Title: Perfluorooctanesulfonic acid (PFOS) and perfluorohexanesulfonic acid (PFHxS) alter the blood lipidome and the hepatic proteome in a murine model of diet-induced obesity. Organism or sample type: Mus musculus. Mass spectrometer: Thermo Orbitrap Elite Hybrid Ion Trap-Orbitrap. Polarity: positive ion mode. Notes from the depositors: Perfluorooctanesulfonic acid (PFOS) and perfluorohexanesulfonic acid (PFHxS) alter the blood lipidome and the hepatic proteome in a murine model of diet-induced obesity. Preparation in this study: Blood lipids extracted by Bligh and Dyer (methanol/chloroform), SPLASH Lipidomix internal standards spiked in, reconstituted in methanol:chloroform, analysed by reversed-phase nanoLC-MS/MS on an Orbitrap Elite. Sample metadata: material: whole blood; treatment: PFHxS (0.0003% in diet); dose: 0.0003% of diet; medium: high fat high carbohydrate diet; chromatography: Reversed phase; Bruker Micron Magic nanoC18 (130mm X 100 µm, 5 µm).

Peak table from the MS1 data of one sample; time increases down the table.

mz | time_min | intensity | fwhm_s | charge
361.032 | 47.20 | 4.4e3 | 31 | -
428.527 | 47.20 | 4.4e3 | 57 | -
429.417 | 47.20 | 4.3e3 | 39 | -
354.646 | 47.20 | 4.3e3 | 23 | -
355.399 | 47.20 | 4.0e3 | 23 | -
355.430 | 47.20 | 4.0e3 | 70 | -
429.666 | 47.20 | 3.9e3 | 15 | -
428.556 | 47.20 | 3.7e3 | 76 | -
429.703 | 47.20 | 3.4e3 | 26 | -
355.533 | 47.20 | 3.3e3 | 47 | -
429.500 | 47.20 | 3.2e3 | 31 | -
399.039 | 47.20 | 3.2e3 | 157 | -
428.649 | 47.20 | 3.1e3 | 63 | -
354.630 | 47.20 | 3.1e3 | 58 | -
354.701 | 47.20 | 3.0e3 | 27 | -
354.707 | 47.20 | 3.0e3 | 49 | -
428.606 | 47.20 | 2.8e3 | 51 | -
403.018 | 47.20 | 2.7e3 | 27 | -
429.573 | 47.20 | 2.7e3 | 51 | -
429.602 | 47.20 | 2.5e3 | 55 | -
355.650 | 47.20 | 2.0e3 | 23 | -
355.479 | 47.26 | 3.4e3 | 80 | -
354.666 | 47.39 | 4.4e3 | 35 | -
429.542 | 47.39 | 3.1e3 | 55 | -
946.198 | 47.39 | 2.7e3 | 59 | -
641.068 | 47.39 | 2.5e3 | 106 | -
354.812 | 47.39 | 2.0e3 | 25 | -
397.383 | 47.46 | 9.7e3 | 238 | -
729.159 | 47.46 | 8.1e3 | 46 | -
427.922 | 47.46 | 7.9e3 | 98 | -
1008.361 | 47.46 | 6.9e3 | 46 | 1
354.807 | 47.46 | 4.3e3 | 107 | -
677.175 | 47.46 | 3.8e3 | 29 | -
429.547 | 47.46 | 3.3e3 | 39 | -
429.607 | 47.46 | 3.2e3 | 95 | -
507.065 | 47.46 | 3.2e3 | 17 | -
1023.237 | 47.46 | 2.8e3 | 38 | -
354.759 | 47.46 | 2.8e3 | 77 | -
788.108 | 47.46 | 2.6e3 | 56 | -
430.547 | 47.46 | 2.2e3 | 16 | -
